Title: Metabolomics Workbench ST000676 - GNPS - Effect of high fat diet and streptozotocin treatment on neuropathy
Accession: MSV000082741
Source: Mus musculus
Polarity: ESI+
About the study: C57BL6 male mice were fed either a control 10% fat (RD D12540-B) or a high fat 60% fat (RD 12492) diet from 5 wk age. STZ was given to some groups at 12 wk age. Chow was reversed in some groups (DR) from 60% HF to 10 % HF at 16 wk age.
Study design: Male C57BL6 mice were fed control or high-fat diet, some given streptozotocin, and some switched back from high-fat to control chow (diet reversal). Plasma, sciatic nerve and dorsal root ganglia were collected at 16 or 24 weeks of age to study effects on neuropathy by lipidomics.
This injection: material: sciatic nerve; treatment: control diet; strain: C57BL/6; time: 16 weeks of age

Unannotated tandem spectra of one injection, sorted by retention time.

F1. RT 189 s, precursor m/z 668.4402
668.4355 100
309.2127 41
608.4935 26
323.2277 23
310.2110 18
324.2225 14
608.3418 14
607.4832 14
651.4157 13
301.1429 7

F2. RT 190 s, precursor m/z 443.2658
323.2249 100
443.2671 91
309.2102 74
383.2520 36

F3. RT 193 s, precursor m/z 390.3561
330.2422 100
355.2887 46
390.3590 39
329.2420 26
349.0580 15
373.3009 13
355.2364 13
355.2586 9
187.1080 9
373.3397 9

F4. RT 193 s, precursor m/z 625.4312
625.4363 100
432.3908 10
608.4329 4
431.3783 3
165.0936 2
281.1253 2
219.1716 1
165.0838 1
166.1029 1
565.1906 1

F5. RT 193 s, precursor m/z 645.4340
301.1407 100
645.4373 46
367.2822 12

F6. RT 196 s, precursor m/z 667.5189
667.5156 100
309.2079 17
607.4963 13
323.2232 12
383.2472 5
327.2199 1
649.5186 1

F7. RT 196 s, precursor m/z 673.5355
329.2421 100
673.5346 85
367.2797 17
389.2638 6

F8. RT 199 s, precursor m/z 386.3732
59.0635 100
386.3703 84
319.2987 34
341.0919 32
369.3305 10
369.3975 10
368.3242 10
205.1954 10
325.3388 9
175.1443 9

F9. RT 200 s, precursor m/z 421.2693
169.0257 100
339.2038 26
112.9977 22
386.3282 8
301.1459 6
59.0615 6
338.1890 5
338.9704 5
256.9985 5
143.1226 4

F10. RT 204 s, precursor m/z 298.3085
298.3091 100
150.0280 14
151.0274 12
149.0206 7
256.2635 6
207.0921 5
281.1747 5
281.1563 3
206.0853 2
256.9579 1

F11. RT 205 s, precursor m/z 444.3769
409.3784 100
427.3657 58
59.0637 56
324.2190 51
185.1211 48
363.2947 40
427.3876 29
324.2404 19
309.2081 19
322.2015 13

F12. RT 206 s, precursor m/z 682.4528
637.3404 100
682.4556 66
531.2692 10
353.1859 8
581.2729 8
665.3412 5
59.0626 5

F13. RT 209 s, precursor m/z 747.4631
618.3160 100
674.3810 47
562.2545 32
506.1879 22
730.4358 20
600.2987 14
276.0977 11
438.2105 7
730.4638 7
400.1518 6

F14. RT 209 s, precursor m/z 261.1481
98.9745 100
99.9811 37
140.0005 26
158.9959 25
159.0291 25
141.0023 19
160.0383 17
159.9996 13
226.1563 12
201.0649 10

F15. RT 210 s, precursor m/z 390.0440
373.3315 100
349.0520 63
355.2387 60
355.2831 46
149.0228 45
355.0764 43
373.1737 35
372.3044 35
371.8988 35
149.0505 33

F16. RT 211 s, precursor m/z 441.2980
441.2983 100
383.3078 13
423.3152 13
409.3409 6
424.3456 5
423.3482 5
59.0633 4
381.1307 3
423.3944 2
380.9558 2

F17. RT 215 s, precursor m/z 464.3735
464.3786 100
74.0975 31
429.0867 11
423.3241 7
341.0158 6
447.0996 5
165.0911 4
446.2932 3
292.2968 3
447.1225 2

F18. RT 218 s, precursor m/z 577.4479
577.4473 100
413.2659 21
568.9288 19
173.1510 11
568.9550 11
575.6163 8
532.2846 8
560.2635 7
414.2896 6
117.0890 5

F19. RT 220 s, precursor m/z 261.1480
98.9758 100
141.0024 48
99.9788 40
159.9999 39
140.0019 29
159.0356 28
159.0000 20
160.0364 17
201.0262 16
244.1626 13

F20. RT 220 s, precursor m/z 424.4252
424.4245 100
381.3857 25
338.3430 11
239.1466 11
367.3717 8
70.0665 8
336.3226 5
323.2218 4
407.3474 4
336.3374 2

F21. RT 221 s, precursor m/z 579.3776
301.1396 100

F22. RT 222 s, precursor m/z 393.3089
149.0228 100
150.0260 89
151.0278 63
168.0373 14
281.1636 13
167.0323 13
280.1600 11
169.0377 10
71.0865 5

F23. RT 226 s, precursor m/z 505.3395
505.3369 100
496.8708 15
59.0625 15
362.2218 5
115.0838 4
497.3855 3
488.3645 3
115.1223 3
338.2172 2
149.0259 2

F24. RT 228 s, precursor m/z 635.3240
635.3243 100
579.2568 22
523.1967 14
219.1718 5
626.9760 5
467.1359 4
173.1486 2
361.1037 2
467.1530 2
463.3526 1

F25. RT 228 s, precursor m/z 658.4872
658.4875 100
177.0912 14
641.4215 3
641.4877 3
656.2081 2
459.2742 2
605.5017 1
598.7275 1
596.9054 1
613.2347 1

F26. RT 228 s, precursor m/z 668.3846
651.3535 100
668.3796 30
633.4581 7

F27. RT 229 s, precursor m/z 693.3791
693.3856 100
414.2698 33
415.2730 33
578.5176 22
413.2662 18
302.1432 11
301.1389 8
303.1470 6
59.0616 2
577.4985 2

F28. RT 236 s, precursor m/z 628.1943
371.1000 100
628.1893 93
355.0679 78
445.1200 27
223.0623 20
281.0494 17
341.0150 16
266.9973 14
429.0858 13
593.1570 8

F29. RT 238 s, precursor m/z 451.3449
451.3489 100
59.0622 34
60.0637 5
60.0817 4
173.0716 4
434.3860 2
301.1438 2
392.2856 2
328.9969 1

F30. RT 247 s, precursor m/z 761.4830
761.4839 100
219.1734 66
744.4594 10
179.1060 3
688.3942 3

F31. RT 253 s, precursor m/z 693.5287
693.5267 100
415.2744 16
414.2689 15
578.5212 13
685.0109 9
413.2680 8
173.1529 5
302.1443 5
301.1412 4
303.1446 3

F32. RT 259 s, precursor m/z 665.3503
665.3452 100
237.1632 18
119.0848 11
133.0631 9
279.1216 8
411.1778 8
429.1955 5
441.1888 4
307.1165 4
235.1451 4

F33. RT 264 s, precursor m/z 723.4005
723.4009 100
714.5336 12
173.1524 10
715.0388 7
231.1926 5
233.1748 4
59.0616 4
625.5191 4
59.0516 4
115.1111 4

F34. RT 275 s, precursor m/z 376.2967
376.2953 100
341.3003 48
359.3132 42
256.9613 25
123.1237 6
267.2653 6
267.2586 6
97.1014 5
341.1706 4
341.1941 4

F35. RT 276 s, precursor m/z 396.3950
396.3906 100
59.0633 99
379.3523 13
338.3367 11
350.3521 7
118.1241 6
379.3162 4

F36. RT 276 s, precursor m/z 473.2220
417.1570 100
473.2187 44
361.0956 17
147.0200 16
305.0334 8
165.0301 7
229.0019 7
210.9912 5
147.1167 4

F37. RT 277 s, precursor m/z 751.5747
751.5671 100
743.0663 7
414.2545 7
413.2585 6
173.1527 3
184.0732 3
645.2783 3
347.2791 2
645.2992 2
117.0923 2

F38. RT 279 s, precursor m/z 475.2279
419.1625 100
475.2219 79
418.1618 30
417.1564 9
147.0185 6
363.1052 5
361.0906 4
335.1787 4

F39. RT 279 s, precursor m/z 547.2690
547.2686 100
59.0626 18
530.3895 17
413.2698 6
301.1346 5
406.4023 3

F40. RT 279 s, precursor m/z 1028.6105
621.3104 100
638.3361 44
1028.6128 20
565.2465 6

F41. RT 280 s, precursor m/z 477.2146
417.1591 100
335.1747 46
361.0963 27
279.1136 20
271.2050 11
305.0342 9
223.0509 8
215.1423 7
477.2152 6

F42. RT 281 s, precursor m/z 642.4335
625.3220 100
625.4075 28
642.4393 24
505.3486 17
569.2562 11
385.2936 11
513.2018 9
487.3422 8
512.1919 7

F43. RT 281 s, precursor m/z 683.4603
623.3153 100
622.3135 21
567.2543 13
511.1912 12
683.4626 7
510.1877 7
566.2512 5

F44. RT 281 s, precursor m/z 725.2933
643.2905 100
725.2924 57
684.2325 13

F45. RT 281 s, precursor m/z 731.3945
731.3904 100
111.0918 51
184.0711 5

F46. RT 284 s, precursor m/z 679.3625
679.3618 100
59.0634 23
621.3094 11
677.1962 3
509.1858 2
565.2458 2

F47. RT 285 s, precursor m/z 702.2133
702.2134 100
644.2953 50
355.0691 45
371.1016 42
429.0880 32
445.1199 31
643.2906 21
341.0172 18
281.0507 12
667.1732 11

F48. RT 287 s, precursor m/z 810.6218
391.2831 100
373.2738 84
775.5628 75
355.2618 65
793.5822 55
535.3220 53
631.5266 52
517.3118 40
184.0738 16
621.3072 15

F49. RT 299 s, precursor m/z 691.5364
413.2660 100
691.5386 30
301.1409 30
184.0721 7

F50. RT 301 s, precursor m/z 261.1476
98.9770 100
99.9778 26
140.0018 26
201.0615 24
261.1481 21
189.1076 18
160.0306 16
160.0413 16
159.0341 16
140.9570 10

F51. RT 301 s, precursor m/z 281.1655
151.0278 100
150.0261 85
149.0223 54
281.1647 32
207.0918 23
206.0892 8
205.0845 4

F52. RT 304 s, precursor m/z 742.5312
742.5374 100
627.5331 67
725.5198 13
724.5368 9
341.3057 6
601.5048 5
287.2335 3
725.4852 3
421.2724 3
682.3976 3

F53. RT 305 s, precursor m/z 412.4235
412.4295 100
395.3913 46
59.0609 13
363.3192 9
116.1071 4
337.3222 4
324.3406 4
338.3360 3
338.3508 3
88.1146 3

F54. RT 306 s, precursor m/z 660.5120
184.0722 100
660.5106 79
519.4435 8

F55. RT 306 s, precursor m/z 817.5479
817.5383 100
688.3943 54
632.3342 22
744.4626 16
576.2718 13
219.1736 10
163.1118 4
526.2845 3
800.5270 3
470.2320 3

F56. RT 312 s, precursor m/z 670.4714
653.4738 100
519.3607 18
653.5048 15
119.0835 14
373.3517 8
264.2621 7
653.3815 6
385.2885 5
625.4206 5
501.3487 4

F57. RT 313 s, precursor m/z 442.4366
442.4323 100
59.0621 33
425.3766 7
425.4119 7
424.3799 3
393.3659 3
102.1259 2

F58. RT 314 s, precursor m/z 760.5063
575.4998 100
760.4996 29
184.0732 24

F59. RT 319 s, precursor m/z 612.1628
612.1652 100
355.0705 81
281.0499 69
297.0833 58
595.1339 27
373.0822 15
223.0646 15
371.1056 14
299.0575 14
207.0275 8

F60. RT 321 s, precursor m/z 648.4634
648.4545 100
631.4327 96
119.0863 16
613.4243 7
445.3424 4

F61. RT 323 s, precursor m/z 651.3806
651.3804 100
595.3161 32
539.2532 15
215.1451 13
159.0793 11
595.3435 11
521.4267 6
251.1069 6
231.0858 5
483.2014 5

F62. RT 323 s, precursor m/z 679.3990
184.0732 100
185.0767 20
59.0626 7
621.3455 7

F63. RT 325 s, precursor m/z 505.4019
505.4059 100
59.0638 24
473.4076 4
503.8368 3
392.2956 2
470.3738 1

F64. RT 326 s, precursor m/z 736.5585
678.5049 100
595.4679 24
184.0728 13

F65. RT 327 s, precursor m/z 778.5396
778.5366 100
184.0725 13
357.0658 11
355.0711 11
743.1887 10
373.0969 9
371.1011 8
447.1172 7
281.0505 6
356.0714 6

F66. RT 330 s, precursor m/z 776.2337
776.2323 100
371.1010 29
355.0679 26
445.1187 16
741.1965 15
429.0866 13
281.0500 11
503.1086 10
341.0180 8
297.0800 5

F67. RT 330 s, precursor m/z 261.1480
98.9756 100
159.0291 51
141.0008 30
261.1496 30
158.9932 24
140.0075 22
201.0239 18
160.0260 16
243.1359 15
99.9780 12

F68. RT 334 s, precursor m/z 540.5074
59.0631 100
505.4691 57
464.4398 47
523.4683 33
505.3200 33
523.4355 25
491.4470 16
88.1141 14
523.5067 8
491.4313 8

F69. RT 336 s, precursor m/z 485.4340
485.4317 100
59.0621 26
450.4456 5
468.3949 1

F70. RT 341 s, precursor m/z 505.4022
505.4024 100
59.0628 33

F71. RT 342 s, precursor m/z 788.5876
730.5377 100
603.5273 43
184.0722 18
602.5209 6

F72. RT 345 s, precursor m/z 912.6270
854.5696 100
652.5382 57
727.5621 52
651.5316 9
184.0724 6

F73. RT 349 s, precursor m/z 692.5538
495.4405 100
285.2427 82
184.0733 47
513.4511 33
313.2739 7
675.5053 6
257.2099 5

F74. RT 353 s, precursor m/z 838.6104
653.5467 100
780.5514 18
652.5356 7
697.5162 5

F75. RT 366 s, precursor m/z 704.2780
184.0733 100
185.0770 12

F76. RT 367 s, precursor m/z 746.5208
746.5275 100
385.2747 16
339.2865 12
362.2455 7
605.4903 5
184.0736 4
549.4766 2
687.4233 2
310.2763 2
508.2809 1

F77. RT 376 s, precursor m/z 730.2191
184.0725 100
712.5698 8
185.0753 8
308.2942 6
310.3089 5
588.5091 5

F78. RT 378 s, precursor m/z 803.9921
184.0734 100
618.5563 97
745.4802 37
621.4792 35
783.5659 23
782.5709 19
604.5393 17
784.5647 16
785.6085 13
641.6168 12

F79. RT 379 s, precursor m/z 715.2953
600.4973 100
574.4864 48
603.5218 35
549.4853 25
549.5048 17
698.5138 12
600.4752 12
574.5222 11
313.2632 8
313.2807 8

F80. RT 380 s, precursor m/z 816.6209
758.5701 100
631.5577 21
184.0731 15
675.5384 5

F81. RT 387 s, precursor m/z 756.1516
738.5925 100
184.0722 88
576.5390 35
731.6073 12
753.5953 12
738.6404 7
558.5269 7
576.5169 7
732.5298 7
546.5252 6

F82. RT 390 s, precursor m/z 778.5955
720.5555 100
637.5186 91
184.0729 54
579.5350 38
593.5400 20
760.6112 15
605.5532 11
598.5618 7
603.5398 5

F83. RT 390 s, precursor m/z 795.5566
579.5344 100
654.5513 46
778.5634 20
626.5245 14
777.5967 7
784.5873 7
608.5639 5
610.5604 4
606.5611 4

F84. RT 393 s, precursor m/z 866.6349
681.5807 100
808.5853 65
184.0731 6
725.5480 4

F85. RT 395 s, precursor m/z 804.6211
746.5687 100
605.5472 23
184.0732 14

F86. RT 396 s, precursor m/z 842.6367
784.5843 100
657.5798 52
184.0732 9

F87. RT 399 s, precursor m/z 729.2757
711.5905 100
710.5977 49
549.5383 40
264.2651 36
548.5348 34
567.5543 24
265.2727 17
184.0724 15
531.5340 14
566.5542 12

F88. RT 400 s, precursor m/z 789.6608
604.5366 100
731.6055 72
184.0727 18
603.5325 11
605.5478 6

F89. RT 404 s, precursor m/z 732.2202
184.0728 100
185.0748 6
590.5231 6

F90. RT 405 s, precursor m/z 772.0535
760.5847 100
753.6086 76
761.5852 75
575.5048 72
184.0731 60
313.2733 39
593.5089 32
337.2725 30
573.5471 29
772.0627 20

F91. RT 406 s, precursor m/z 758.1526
184.0731 100

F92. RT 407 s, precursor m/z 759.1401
184.0733 100
185.0746 9
735.5963 7

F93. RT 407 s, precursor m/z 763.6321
184.0731 100
185.0759 48
186.0775 37
761.1544 6
187.0801 5

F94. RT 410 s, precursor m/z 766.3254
625.5175 100
184.0740 26
339.2928 9
186.0766 9
185.0766 6

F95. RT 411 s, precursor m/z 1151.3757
782.5670 100
760.5823 89
1151.3652 36
723.4900 10
184.0730 6
783.5599 6

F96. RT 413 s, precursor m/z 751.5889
362.2777 100
361.2741 92
610.5280 75
390.2773 70
391.2806 62
485.2866 11
733.5370 10
484.2820 8
609.5240 6
388.2931 6

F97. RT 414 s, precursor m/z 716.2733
575.5092 100
601.5217 27
184.0742 21
339.2867 17
575.4708 16
577.5475 11
601.4948 9
340.2919 9
577.5051 7

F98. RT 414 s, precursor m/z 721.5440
580.5287 100
721.5487 84
579.5247 28
578.5219 28

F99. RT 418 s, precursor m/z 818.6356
633.5804 100
677.5499 100
760.5844 84
184.0727 12

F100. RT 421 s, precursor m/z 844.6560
659.5974 100
786.6016 30
